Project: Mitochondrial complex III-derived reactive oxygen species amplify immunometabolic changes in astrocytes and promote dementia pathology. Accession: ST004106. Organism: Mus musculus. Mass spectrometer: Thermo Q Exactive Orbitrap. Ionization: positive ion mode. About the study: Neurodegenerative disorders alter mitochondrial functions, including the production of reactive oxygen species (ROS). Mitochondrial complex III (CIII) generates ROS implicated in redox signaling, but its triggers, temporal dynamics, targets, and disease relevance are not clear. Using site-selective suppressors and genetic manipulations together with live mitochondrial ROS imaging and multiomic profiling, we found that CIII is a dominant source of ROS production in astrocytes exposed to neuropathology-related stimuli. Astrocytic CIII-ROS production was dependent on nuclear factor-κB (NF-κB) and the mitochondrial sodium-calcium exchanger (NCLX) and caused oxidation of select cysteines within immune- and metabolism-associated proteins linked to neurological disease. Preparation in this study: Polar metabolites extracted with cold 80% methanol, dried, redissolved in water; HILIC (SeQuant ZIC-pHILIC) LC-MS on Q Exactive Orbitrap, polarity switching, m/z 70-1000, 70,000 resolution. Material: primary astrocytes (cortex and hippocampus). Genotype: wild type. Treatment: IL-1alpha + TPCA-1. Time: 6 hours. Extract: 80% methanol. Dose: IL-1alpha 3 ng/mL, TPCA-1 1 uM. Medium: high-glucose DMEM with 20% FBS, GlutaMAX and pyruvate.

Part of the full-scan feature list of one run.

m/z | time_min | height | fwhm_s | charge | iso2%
105.042 | 11.89 | 4.4e5 | 20 | - | -
120.065 | 11.91 | 1.4e6 | 94 | - | -
310.112 | 11.91 | 1.2e6 | 12 | 1 | -
203.052 | 11.91 | 6.4e5 | 12 | 1 | -
277.139 | 11.93 | 3.9e6 | 11 | 1 | 1
234.076 | 11.93 | 8.1e5 | 17 | 1 | 5
276.155 | 11.93 | 7.6e5 | 12 | 1 | -
142.026 | 11.95 | 8.5e6 | 13 | 1 | 1
173.021 | 11.95 | 1.9e6 | 11 | 1 | -
283.045 | 11.95 | 1.4e6 | 9 | - | -
164.008 | 11.95 | 6.3e5 | 13 | - | -
268.102 | 11.97 | 4.8e5 | 15 | 1 | -
242.076 | 11.99 | 5.8e6 | 12 | 1 | -
292.113 | 12.02 | 1.5e6 | 11 | 1 | 2
235.092 | 12.04 | 2.6e6 | 12 | 1 | 1
353.061 | 12.06 | 1.4e6 | 12 | 1 | -
260.196 | 12.06 | 7.6e5 | 20 | 1 | -
223.074 | 12.08 | 1.7e6 | 15 | 1 | -
234.024 | 12.10 | 9.5e5 | 13 | 1 | -
212.043 | 12.12 | 4.2e7 | 11 | 1 | 1
132.077 | 12.12 | 2.4e6 | 11 | 1 | -
470.143 | 12.12 | 1.9e6 | 15 | 1 | 3
634.113 | 12.12 | 7.5e5 | 9 | 1 | -
445.060 | 12.12 | 5.4e5 | 11 | 1 | -
213.040 | 12.12 | 4.5e5 | 11 | - | -
216.014 | 12.12 | 4.4e5 | 13 | - | -
423.078 | 12.14 | 4.2e6 | 10 | 1 | 3
83.060 | 12.16 | 3.1e6 | 18 | - | -
114.066 | 12.16 | 6.1e5 | 22 | - | -
160.075 | 12.16 | 5.5e5 | 31 | - | -
337.171 | 12.20 | 4.6e6 | 12 | 1 | 2
324.128 | 12.20 | 4.6e5 | 10 | 1 | -
309.165 | 12.22 | 1.4e6 | 11 | 1 | -
615.153 | 12.22 | 1.0e6 | 13 | 1 | 6
324.058 | 12.22 | 6.1e5 | 18 | 1 | -
819.123 | 12.22 | 4.8e5 | 10 | 1 | -
206.077 | 12.24 | 1.3e6 | 97 | - | -
625.114 | 12.24 | 9.2e5 | 11 | 1 | 6
608.087 | 12.26 | 4.2e6 | 12 | 1 | 5
249.053 | 12.28 | 2.6e6 | 10 | 1 | 4
630.070 | 12.28 | 5.5e5 | 10 | 1 | -
335.073 | 12.32 | 5.3e5 | 10 | 1 | -
706.064 | 12.32 | 4.8e5 | 7 | 1 | -
204.086 | 12.34 | 3.1e7 | 8 | 1 | 1
186.076 | 12.34 | 1.0e7 | 8 | 1 | 1
138.055 | 12.34 | 4.7e6 | 8 | 1 | -
144.065 | 12.34 | 2.3e6 | 10 | 1 | -
428.036 | 12.34 | 2.2e6 | 22 | 1 | 3
168.065 | 12.34 | 1.7e6 | 8 | 1 | -
126.055 | 12.34 | 1.0e6 | 27 | - | -
243.073 | 12.34 | 7.4e5 | 10 | 1 | -
447.066 | 12.36 | 4.5e5 | 14 | 1 | -
416.859 | 12.40 | 4.4e6 | 25 | - | -
414.883 | 12.40 | 2.4e6 | 25 | 1 | 11
300.983 | 12.40 | 6.1e5 | 23 | 1 | 13
140.010 | 12.42 | 2.8e6 | 16 | 1 | -
98.984 | 12.42 | 1.9e6 | 16 | - | -
357.933 | 12.42 | 1.4e6 | 21 | 1 | 14
400.900 | 12.42 | 9.8e5 | 24 | - | -
196.961 | 12.42 | 9.4e5 | 16 | - | -
116.010 | 12.44 | 5.6e5 | 17 | - | -
191.066 | 12.44 | 4.4e5 | 18 | 1 | -
192.032 | 12.48 | 3.0e7 | 16 | 1 | 5
146.027 | 12.48 | 4.8e6 | 16 | 1 | 4
433.886 | 12.48 | 1.6e6 | 27 | - | -
336.893 | 12.48 | 1.3e6 | 30 | - | -
144.982 | 12.56 | 8.0e5 | 50 | - | -
83.060 | 12.62 | 2.4e6 | 6 | - | -
243.026 | 12.62 | 8.6e5 | 18 | - | -
83.060 | 12.68 | 2.3e6 | 5 | - | -
123.055 | 12.70 | 1.1e6 | 187 | - | -
438.841 | 12.73 | 1.1e6 | 40 | 1 | 3
291.129 | 12.75 | 4.5e6 | 12 | 1 | 1
324.128 | 12.77 | 6.6e5 | 12 | 1 | -
243.074 | 12.81 | 5.6e5 | 21 | 1 | -
186.016 | 13.02 | 1.3e6 | 12 | 1 | -
310.112 | 13.04 | 2.5e6 | 14 | 1 | 2
203.150 | 13.10 | 1.9e6 | 22 | 1 | -
725.924 | 13.14 | 1.1e6 | 22 | 1 | 18
83.060 | 13.18 | 2.6e6 | 10 | - | -
627.948 | 13.20 | 1.7e6 | 17 | 1 | 16
508.002 | 13.22 | 1.5e7 | 16 | 1 | 3
570.998 | 13.22 | 6.8e6 | 15 | 1 | 16
529.970 | 13.22 | 5.4e6 | 15 | 1 | 15
212.095 | 13.22 | 4.8e6 | 28 | 1 | 4
165.051 | 13.22 | 3.0e6 | 277 | 1 | 15
83.060 | 13.22 | 2.7e6 | 15 | - | -
206.077 | 13.22 | 1.8e6 | 162 | 1 | 14
546.998 | 13.22 | 7.8e5 | 16 | 1 | 16
525.029 | 13.22 | 4.4e5 | 16 | 1 | -
584.087 | 13.30 | 3.2e6 | 16 | 1 | 5
405.008 | 13.30 | 2.5e6 | 17 | 1 | 3
136.062 | 13.30 | 1.9e6 | 41 | 1 | -
422.035 | 13.30 | 1.9e6 | 17 | 1 | 3
147.076 | 13.34 | 1.5e6 | 108 | - | -
83.060 | 13.36 | 2.5e6 | 19 | - | -
277.102 | 13.49 | 6.1e5 | 13 | 1 | -
83.060 | 13.64 | 1.9e6 | 4 | - | -
83.060 | 13.72 | 2.2e6 | 8 | - | -
613.158 | 13.76 | 7.5e6 | 13 | 1 | 10
635.140 | 13.76 | 8.9e5 | 15 | 1 | 10
189.159 | 13.79 | 3.2e6 | 18 | 1 | -
307.083 | 13.79 | 4.6e5 | 14 | - | -
83.060 | 13.81 | 2.1e6 | 25 | - | -
142.948 | 14.11 | 4.5e5 | 26 | - | -
355.018 | 14.17 | 7.5e5 | 13 | 1 | 3
83.060 | 14.35 | 1.8e6 | 13 | - | -
502.001 | 14.41 | 1.9e6 | 17 | 1 | 3
484.975 | 14.41 | 1.2e6 | 17 | 1 | 4
547.971 | 14.41 | 1.1e6 | 15 | 1 | 14
523.971 | 14.41 | 5.4e5 | 18 | 1 | 12
83.060 | 14.43 | 1.9e6 | 76 | - | -
483.991 | 14.67 | 1.6e6 | 17 | 1 | 3
505.959 | 14.69 | 5.6e5 | 17 | - | -
133.097 | 14.73 | 2.5e6 | 28 | 1 | 1
116.070 | 14.75 | 1.3e6 | 29 | 1 | -
316.051 | 14.81 | 7.1e5 | 17 | 1 | 13
215.016 | 14.84 | 6.7e5 | 14 | 1 | -
104.070 | 14.92 | 1.2e6 | 294 | - | -
161.128 | 15.07 | 1.1e7 | 22 | 1 | -
144.102 | 15.07 | 1.6e6 | 21 | 1 | -
246.181 | 15.22 | 2.3e6 | 22 | 1 | -
523.997 | 15.38 | 9.7e5 | 18 | 1 | 3
147.112 | 15.76 | 8.9e7 | 20 | 1 | -
130.086 | 15.76 | 1.9e7 | 20 | 1 | -
131.089 | 15.76 | 1.2e6 | 20 | 1 | -
129.102 | 15.76 | 1.0e6 | 14 | 1 | -
114.091 | 15.76 | 1.0e6 | 113 | - | -
152.047 | 15.76 | 7.8e5 | 8 | - | -
358.199 | 15.76 | 6.7e5 | 18 | 1 | 5
83.060 | 15.78 | 1.8e6 | 10 | - | -
123.055 | 15.78 | 1.1e6 | 24 | - | -
148.109 | 15.78 | 6.8e5 | 19 | 1 | -
598.066 | 15.78 | 6.3e5 | 16 | 1 | 5
84.081 | 15.80 | 8.8e5 | 15 | - | -
147.107 | 15.80 | 5.8e5 | 15 | - | -
147.117 | 15.80 | 5.5e5 | 15 | - | -
152.047 | 15.84 | 8.3e5 | 30 | - | -
147.108 | 15.84 | 5.3e5 | 10 | - | -
169.094 | 15.87 | 1.2e6 | 29 | - | -
83.060 | 16.06 | 1.8e6 | 19 | - | -
175.110 | 16.10 | 4.7e5 | 13 | - | -
83.060 | 16.16 | 1.9e6 | 21 | - | -
158.092 | 16.21 | 6.3e5 | 8 | 1 | -
175.111 | 16.23 | 7.0e5 | 18 | - | -
175.119 | 16.31 | 1.0e8 | 30 | 1 | -
176.116 | 16.33 | 1.5e6 | 30 | 1 | -
197.100 | 16.33 | 1.3e6 | 25 | 1 | -
130.097 | 16.37 | 4.5e5 | 29 | - | -
152.047 | 16.39 | 8.2e5 | 73 | - | -
175.112 | 16.39 | 6.5e5 | 24 | - | -
163.133 | 16.48 | 3.7e6 | 657 | - | -
123.055 | 16.61 | 1.1e6 | 9 | - | -
189.134 | 16.69 | 1.4e6 | 27 | 1 | -
322.076 | 16.87 | 2.6e6 | 14 | 1 | 2
344.058 | 16.87 | 1.5e6 | 14 | 1 | 3
83.060 | 16.89 | 1.3e6 | 9 | - | -
123.055 | 16.91 | 1.1e6 | 22 | - | -
83.060 | 17.08 | 1.1e6 | 32 | - | -
123.055 | 17.44 | 1.1e6 | 32 | - | -
142.948 | 17.53 | 5.6e5 | 74 | - | -
186.034 | 17.53 | 5.1e5 | 169 | - | -
